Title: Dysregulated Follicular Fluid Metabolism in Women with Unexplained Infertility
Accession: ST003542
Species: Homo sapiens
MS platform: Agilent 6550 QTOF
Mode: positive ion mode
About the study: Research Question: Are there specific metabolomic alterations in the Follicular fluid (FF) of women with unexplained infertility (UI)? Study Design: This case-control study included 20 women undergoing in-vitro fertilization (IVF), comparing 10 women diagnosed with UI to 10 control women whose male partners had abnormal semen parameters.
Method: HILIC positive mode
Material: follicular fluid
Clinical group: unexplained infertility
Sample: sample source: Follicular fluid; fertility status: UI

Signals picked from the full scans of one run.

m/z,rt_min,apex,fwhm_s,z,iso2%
318.0969,16.98,2.1e3,433,-,-
721.6400,16.98,1.5e3,16,-,-
600.4638,16.98,1.3e3,20,-,-
680.6613,17.04,7.7e3,21,1,-
474.9738,17.04,3.1e3,58,-,-
786.5948,17.04,2.7e3,30,1,-
774.5966,17.04,2.3e3,25,-,-
546.4815,17.04,2.2e3,25,-,-
402.1644,17.04,2.1e3,70,-,-
800.6126,17.04,1.6e3,33,-,-
281.2922,17.04,1.5e3,16,-,-
310.1661,17.04,1.5e3,28,-,-
391.1972,17.13,8.8e3,606,-,-
355.0160,17.13,6.8e3,70,-,-
347.1229,17.13,4.6e3,421,-,-
321.1618,17.13,4.1e3,490,-,-
633.5014,17.13,3.2e3,17,-,-
180.9020,17.13,2.6e3,41,-,-
423.1673,17.13,2.4e3,41,-,-
377.1334,17.13,2.2e3,410,-,-
378.3313,17.13,1.6e3,25,-,-
357.1619,17.13,1.4e3,25,-,-
434.2093,17.13,1.4e3,41,-,-
342.8441,17.13,1.3e3,17,-,-
436.2238,17.13,1.3e3,33,-,-
331.0913,17.13,1.2e3,25,-,-
814.6269,17.18,5.5e3,33,1,-
615.5743,17.18,5.3e3,25,1,-
388.1462,17.18,4.2e3,438,-,-
272.9669,17.18,2.8e3,37,-,-
288.8578,17.18,2.7e3,41,-,-
490.2656,17.18,2.2e3,593,-,-
143.1526,17.18,2.0e3,38,-,-
268.1562,17.18,1.9e3,307,-,-
363.1727,17.18,1.6e3,45,-,-
142.0950,17.18,1.5e3,33,-,-
173.0751,17.18,1.5e3,17,-,-
123.0536,17.26,3.7e3,136,-,-
656.5768,17.26,3.5e3,25,1,-
285.2299,17.26,2.7e3,25,-,-
265.0011,17.26,2.4e3,46,-,-
222.8864,17.26,1.9e3,25,-,-
761.5860,17.26,1.8e3,17,-,-
269.1163,17.26,1.6e3,41,-,-
156.1113,17.26,1.6e3,30,-,-
449.2425,17.26,1.5e3,33,-,-
223.9748,17.26,1.4e3,25,-,-
252.1600,17.32,8.3e3,735,1,-
160.1104,17.32,7.3e3,37,-,-
271.2145,17.32,6.7e3,28,-,-
224.1292,17.32,6.5e3,464,1,-
311.1608,17.32,6.4e3,606,-,-
684.6074,17.32,5.1e3,25,1,-
219.1804,17.32,4.9e3,33,-,-
291.1335,17.32,3.8e3,458,-,-
126.1263,17.32,3.7e3,37,-,-
419.2283,17.32,3.3e3,438,-,-
134.0943,17.32,3.0e3,99,-,-
689.5617,17.32,3.0e3,17,-,-
243.1828,17.32,2.9e3,25,-,-
177.1363,17.32,2.5e3,25,-,-
243.2029,17.32,2.3e3,25,-,-
146.0945,17.32,2.1e3,25,-,-
145.0892,17.32,2.0e3,16,-,-
233.1621,17.32,1.8e3,28,-,-
451.2543,17.32,1.7e3,25,-,-
334.1402,17.32,1.6e3,45,-,-
490.2285,17.32,1.5e3,38,-,-
362.1708,17.40,5.6e3,702,-,-
332.1601,17.40,4.8e3,639,-,-
186.9097,17.40,4.0e3,37,-,-
293.1497,17.40,3.1e3,723,-,-
185.1994,17.40,3.0e3,25,-,-
357.1484,17.40,2.7e3,69,-,-
346.1755,17.40,2.4e3,706,-,-
381.0785,17.40,2.0e3,33,-,-
245.1993,17.40,1.7e3,20,-,-
482.1258,17.40,1.6e3,25,-,-
504.2443,17.40,1.6e3,41,-,-
712.6389,17.46,5.1e3,25,-,-
432.1489,17.46,4.5e3,33,-,-
360.1569,17.46,4.4e3,682,-,-
203.1521,17.46,3.6e3,122,-,-
376.1482,17.46,2.6e3,75,-,-
283.1917,17.46,2.5e3,51,-,-
357.1451,17.46,2.5e3,45,-,-
738.6551,17.46,2.4e3,17,-,-
764.6710,17.46,2.2e3,17,-,-
842.7061,17.46,2.1e3,17,-,-
408.1968,17.46,2.0e3,38,-,-
376.1866,17.46,2.0e3,624,-,-
431.1905,17.46,1.8e3,63,-,-
255.6011,17.46,1.7e3,25,-,-
417.2123,17.46,1.6e3,160,-,-
382.4126,17.46,1.6e3,25,-,-
157.0956,17.46,1.6e3,115,-,-
339.1564,17.46,1.5e3,38,-,-
792.7012,17.53,7.9e3,20,1,-
901.7191,17.53,7.4e3,20,1,-
766.6858,17.53,6.1e3,25,1,-
419.0837,17.53,5.7e3,77,1,-
818.7164,17.53,5.4e3,20,-,-
740.6700,17.53,5.0e3,20,1,-
495.1461,17.53,4.7e3,41,1,-
205.0702,17.53,3.8e3,378,-,-
799.6712,17.53,3.7e3,20,-,-
778.6858,17.53,2.9e3,17,-,-
843.6970,17.53,1.8e3,17,-,-
290.1185,17.53,1.6e3,90,-,-
846.7473,17.59,7.8e3,21,1,-
780.7012,17.59,7.7e3,20,1,-
675.1715,17.59,7.3e3,25,1,-
832.7317,17.59,4.5e3,21,-,-
870.7357,17.59,4.4e3,25,1,-
462.1042,17.59,4.3e3,20,-,-
471.0889,17.59,3.9e3,33,-,-
683.1575,17.59,3.9e3,20,-,-
754.6856,17.59,3.8e3,25,-,-
877.7183,17.59,3.7e3,21,-,-
813.6869,17.59,3.4e3,17,-,-
825.6877,17.59,3.2e3,17,-,-
919.7073,17.59,3.1e3,17,-,-
801.6867,17.59,3.0e3,17,-,-
243.1115,17.59,2.9e3,95,-,-
884.7518,17.59,2.6e3,17,-,-
839.7034,17.59,2.4e3,17,-,-
222.0772,17.59,2.1e3,296,-,-
115.0911,17.59,1.9e3,90,-,-
563.1371,17.59,1.8e3,17,-,-
303.1352,17.59,1.7e3,352,-,-
363.0915,17.59,1.7e3,17,-,-
905.7482,17.68,5.6e3,20,1,-
551.4989,17.68,4.8e3,30,-,-
879.7337,17.68,4.7e3,20,-,-
860.7630,17.68,4.4e3,20,1,-
360.0949,17.68,4.4e3,30,-,-
827.7027,17.68,4.0e3,20,1,-
523.4676,17.68,4.0e3,25,-,-
853.7190,17.68,3.8e3,20,1,-
674.1752,17.68,3.6e3,25,-,-
229.0958,17.68,3.6e3,178,-,-
393.1170,17.68,3.2e3,20,-,-
537.4837,17.68,3.0e3,25,-,-
549.4828,17.68,2.9e3,20,-,-
244.1074,17.68,2.8e3,67,-,-
601.5159,17.68,2.7e3,74,-,-
575.4974,17.68,2.7e3,20,-,-
433.0987,17.68,2.4e3,123,-,-
841.7176,17.68,2.3e3,17,-,-
912.7876,17.68,2.3e3,20,-,-
926.7968,17.68,2.3e3,20,-,-
815.7002,17.68,2.2e3,20,-,-
319.0449,17.68,2.0e3,17,-,-
914.8044,17.68,1.8e3,17,-,-
379.1028,17.68,1.5e3,17,-,-
838.7772,17.74,8.4e3,26,1,-
862.7787,17.74,7.4e3,26,1,-
864.7927,17.74,6.9e3,26,1,-
881.7485,17.74,6.0e3,26,1,-
855.7341,17.74,5.5e3,22,-,-
907.7644,17.74,4.9e3,22,1,-
577.5135,17.74,4.3e3,30,-,-
890.8082,17.74,4.1e3,26,1,-
603.5293,17.74,2.9e3,22,-,-
888.7936,17.74,2.8e3,17,-,-
248.0696,17.74,2.0e3,263,-,-
857.7398,17.74,1.9e3,17,-,-
866.8065,17.81,3.4e3,22,-,-
536.1611,17.81,1.7e3,86,-,-
657.5795,17.81,1.4e3,129,-,-
801.1395,17.87,3.1e3,106,1,-
579.5295,17.87,1.6e3,26,-,-
246.0775,17.97,3.9e3,267,-,-
109.0509,17.97,3.6e3,137,-,-
544.4524,17.97,2.6e3,240,-,-
260.0939,17.97,1.7e3,224,-,-
369.3465,17.97,1.5e3,21,-,-
532.4021,17.97,1.4e3,27,-,-
625.2708,17.97,1.4e3,50,-,-
628.5449,18.03,2.8e3,285,1,-
517.4230,18.03,1.5e3,59,-,-
193.0513,18.03,1.4e3,27,-,-
130.0633,18.03,1.4e3,84,-,-
681.6644,18.03,1.1e3,36,-,-
217.0877,18.11,5.3e3,62,-,-
600.5137,18.11,2.9e3,217,-,-
219.0847,18.11,1.9e3,292,-,-
206.0692,18.11,1.4e3,32,-,-
337.2122,18.11,1.3e3,54,-,-
363.3070,18.11,1.3e3,22,-,-
335.0968,18.17,4.1e3,243,-,-
133.0298,18.17,2.5e3,271,-,-
313.2722,18.17,1.8e3,133,-,-
363.1736,18.17,1.2e3,36,-,-
116.9987,18.27,6.2e3,191,-,-
131.0145,18.27,4.5e3,133,-,-
121.0328,18.27,2.2e3,269,-,-
367.1678,18.27,1.9e3,248,-,-
233.0831,18.27,1.7e3,146,-,-
318.1012,18.27,1.4e3,31,-,-
685.6118,18.27,1.3e3,54,-,-
161.0604,18.33,4.6e3,216,-,-
383.3154,18.33,1.8e3,256,-,-
324.1586,18.33,1.8e3,170,-,-
546.3963,18.33,1.6e3,298,-,-
462.2344,18.33,1.5e3,222,-,-
120.0615,18.33,1.3e3,42,-,-
322.1710,18.33,1.2e3,22,-,-
317.1118,18.41,4.5e3,273,-,-
572.4801,18.41,2.4e3,163,-,-
192.0747,18.41,2.0e3,268,-,-
287.1030,18.41,2.0e3,253,-,-
163.0413,18.41,1.9e3,155,-,-
417.1756,18.41,1.8e3,338,-,-
310.1454,18.41,1.7e3,57,-,-
144.0791,18.41,1.6e3,130,-,-
261.0583,18.41,1.4e3,39,-,-
283.1736,18.47,2.6e3,62,-,-
213.1095,18.47,1.9e3,128,-,-
347.1392,18.47,1.7e3,124,-,-
469.3888,18.47,1.5e3,112,-,-
252.1192,18.47,1.5e3,104,-,-
169.0955,18.47,1.1e3,36,-,-
108.0433,18.57,2.5e3,293,-,-
230.1039,18.57,2.5e3,142,-,-
309.1807,18.57,1.6e3,165,-,-
395.2289,18.57,1.4e3,107,-,-
545.4554,18.57,1.2e3,48,-,-
345.1072,18.57,1.2e3,39,-,-
351.0602,18.57,1.2e3,39,-,-
299.1449,18.57,1.0e3,32,-,-
251.1154,18.62,2.8e3,282,-,-
259.1096,18.62,1.8e3,104,-,-
349.1131,18.62,1.5e3,81,-,-
678.4757,18.62,1.3e3,138,-,-
296.1303,18.71,1.7e3,58,-,-
480.2448,18.71,1.6e3,234,-,-
340.1894,18.71,1.3e3,103,-,-
119.0145,18.77,2.6e3,200,-,-
160.1309,18.77,1.3e3,85,-,-
615.5744,18.77,1.2e3,54,-,-
170.0936,18.77,1.2e3,41,-,-
135.0762,18.87,1.9e3,323,-,-
366.2008,18.87,1.8e3,101,-,-
135.0892,18.92,1.5e3,67,-,-
211.1522,18.92,1.4e3,102,-,-
225.1322,18.92,1.3e3,76,-,-
273.1627,18.92,1.1e3,50,-,-
774.5942,19.00,1.9e3,193,-,-
301.1199,19.00,1.7e3,142,-,-
452.2497,19.00,1.1e3,50,-,-
256.8184,19.07,1.5e3,134,-,-
800.6111,19.17,2.0e3,208,1,-
431.1914,19.17,1.4e3,116,-,-
716.5459,19.17,1.4e3,137,-,-
214.2508,19.17,1.3e3,90,-,-
512.4992,19.17,1.3e3,99,-,-
530.3071,19.17,1.3e3,102,-,-
305.3002,19.17,1.3e3,107,-,-
459.1844,19.17,1.3e3,102,-,-
816.6352,19.17,1.2e3,161,-,-
318.0998,19.23,1.8e3,40,-,-
243.1122,19.23,1.7e3,177,-,-
379.1982,19.23,1.6e3,36,-,-
391.3383,19.23,1.2e3,71,-,-
583.1562,19.31,1.7e3,225,-,-
330.3335,19.31,1.4e3,53,-,-
105.0687,19.31,1.4e3,40,-,-
331.1273,19.37,2.0e3,306,-,-
458.3467,19.37,1.5e3,193,-,-
311.1969,19.37,1.2e3,146,-,-
526.8476,19.45,2.1e3,203,-,-
310.1469,19.52,2.0e3,157,-,-
321.1624,19.52,1.7e3,98,-,-
264.0998,19.52,1.6e3,44,-,-
541.4460,19.52,1.4e3,281,-,-
314.7762,19.52,1.0e3,45,-,-
277.1060,19.60,1.8e3,49,-,-
257.0406,19.66,3.9e3,231,-,-
296.1258,19.66,1.4e3,53,-,-
642.7635,19.66,1.2e3,93,-,-
532.3980,19.66,1.2e3,44,-,-
141.1008,19.66,1.2e3,52,-,-
415.1423,19.66,1.1e3,31,-,-
291.0880,19.75,1.8e3,63,-,-
349.1793,19.75,1.7e3,249,-,-
740.9147,19.75,1.3e3,116,-,-
497.4199,19.75,1.3e3,169,-,-
284.3287,19.75,1.3e3,26,-,-
349.1150,19.75,1.2e3,30,-,-
782.4369,19.81,1.9e3,161,-,-
349.2111,19.81,1.8e3,240,-,-
528.8437,19.81,1.4e3,139,-,-
335.1788,19.89,1.4e3,39,-,-
353.0586,19.89,1.3e3,213,-,-
686.4342,19.89,1.2e3,130,-,-
328.0975,19.89,1.2e3,89,-,-
432.2338,19.89,1.1e3,66,-,-
545.1680,19.95,3.3e3,209,-,-
238.0620,19.95,1.8e3,256,-,-
238.1054,19.95,1.1e3,93,-,-
293.0169,20.03,4.4e3,235,-,-
621.0036,20.03,1.8e3,193,-,-
780.4399,20.03,1.6e3,152,-,-
784.4341,20.03,1.6e3,115,-,-
296.1304,20.03,1.3e3,35,-,-
264.1048,20.10,1.7e3,62,-,-
524.8497,20.10,1.2e3,86,-,-
482.2599,20.10,1.2e3,119,-,-
140.1160,20.10,1.2e3,49,-,-
221.0195,20.18,8.5e3,231,-,-
447.1287,20.18,2.9e3,198,-,-
680.9590,20.18,2.4e3,211,-,-
758.5639,20.18,1.8e3,226,-,-
281.1462,20.18,1.8e3,99,-,-
546.1705,20.18,1.8e3,173,-,-
244.2613,20.18,1.5e3,121,-,-
502.3712,20.18,1.3e3,213,-,-
761.5812,20.18,1.3e3,67,-,-
595.3668,20.18,1.3e3,82,-,-
903.8111,20.18,1.2e3,66,-,-
563.0452,20.25,3.5e3,207,-,-
410.9304,20.25,2.1e3,213,-,-
381.1845,20.25,1.8e3,123,-,-
796.8745,20.25,1.4e3,60,-,-
269.1018,20.25,1.3e3,89,-,-
257.0968,20.25,1.3e3,89,-,-
136.0136,20.25,1.2e3,44,-,-
615.5737,20.25,1.1e3,58,-,-
768.6979,20.25,1.1e3,36,-,-
318.0988,20.33,1.6e3,85,-,-
229.1392,20.33,1.3e3,49,-,-
377.1349,20.33,1.2e3,83,-,-
814.6266,20.39,3.5e3,203,-,-
623.0008,20.39,1.9e3,193,-,-
271.1648,20.39,1.1e3,96,-,-
150.0230,20.48,1.9e3,302,-,-
337.1589,20.48,1.9e3,68,-,-
295.0148,20.48,1.8e3,221,-,-
253.0396,20.48,1.6e3,106,-,-
273.0893,20.48,1.4e3,244,-,-
653.6331,20.48,1.4e3,224,-,-
290.1202,20.48,1.4e3,79,-,-
391.3380,20.48,1.3e3,90,-,-
453.3962,20.48,1.1e3,45,-,-
738.9174,20.55,1.9e3,175,-,-
798.4109,20.55,1.5e3,144,-,-
682.9554,20.55,1.4e3,117,-,-
796.4131,20.55,1.4e3,116,-,-
291.0895,20.55,1.3e3,40,-,-
459.1837,20.55,1.2e3,106,-,-
565.0427,20.63,2.6e3,211,-,-
678.9612,20.63,2.0e3,171,-,-
815.6311,20.63,2.0e3,198,-,-
239.0302,20.63,1.7e3,213,-,-
772.5833,20.63,1.4e3,204,-,-
367.1368,20.63,1.2e3,98,-,-
104.0151,20.63,1.2e3,24,-,-
792.6994,20.63,1.0e3,37,-,-
213.0946,20.70,2.0e3,111,-,-
623.6146,20.70,1.7e3,227,-,-
337.1530,20.70,1.6e3,68,-,-
408.9331,20.79,2.1e3,207,-,-
256.2972,20.79,1.4e3,54,-,-
530.3073,20.79,1.3e3,46,-,-
444.3332,20.79,1.3e3,111,-,-
501.3731,20.79,1.3e3,75,-,-
800.4079,20.79,1.2e3,104,-,-
851.7795,20.85,1.4e3,74,-,-
301.1191,20.85,1.4e3,64,-,-
330.3331,20.85,1.3e3,110,-,-
547.1649,20.94,3.0e3,216,-,-
153.1366,20.94,1.4e3,42,-,-
160.1313,21.01,1.4e3,95,-,-
638.6456,21.01,1.3e3,107,-,-
355.1639,21.09,4.2e3,195,-,-
612.3632,21.09,1.8e3,237,-,-
412.2098,21.09,1.5e3,47,-,-
426.2146,21.09,1.4e3,207,-,-
482.2599,21.09,1.4e3,107,-,-
363.3070,21.09,1.4e3,28,-,-
305.3001,21.09,1.2e3,88,-,-
678.4761,21.09,1.1e3,37,-,-
269.1061,21.16,1.6e3,84,-,-
144.0793,21.16,1.3e3,97,-,-
787.5996,21.25,1.8e3,195,-,-
323.1941,21.25,1.3e3,78,-,-
749.5113,21.25,1.3e3,80,-,-
747.5624,21.25,1.2e3,107,-,-
120.0611,21.25,1.2e3,88,-,-
280.2609,21.32,1.1e3,50,-,-
277.1068,21.40,2.0e3,28,-,-
211.1533,21.40,1.8e3,60,-,-
426.9043,21.40,1.5e3,65,-,-
229.1401,21.40,1.1e3,60,-,-
432.1875,21.47,1.4e3,64,-,-
497.4199,21.47,1.2e3,73,-,-
814.3849,21.47,1.1e3,37,-,-
542.8205,21.56,1.4e3,47,-,-
184.1391,21.56,1.4e3,101,-,-
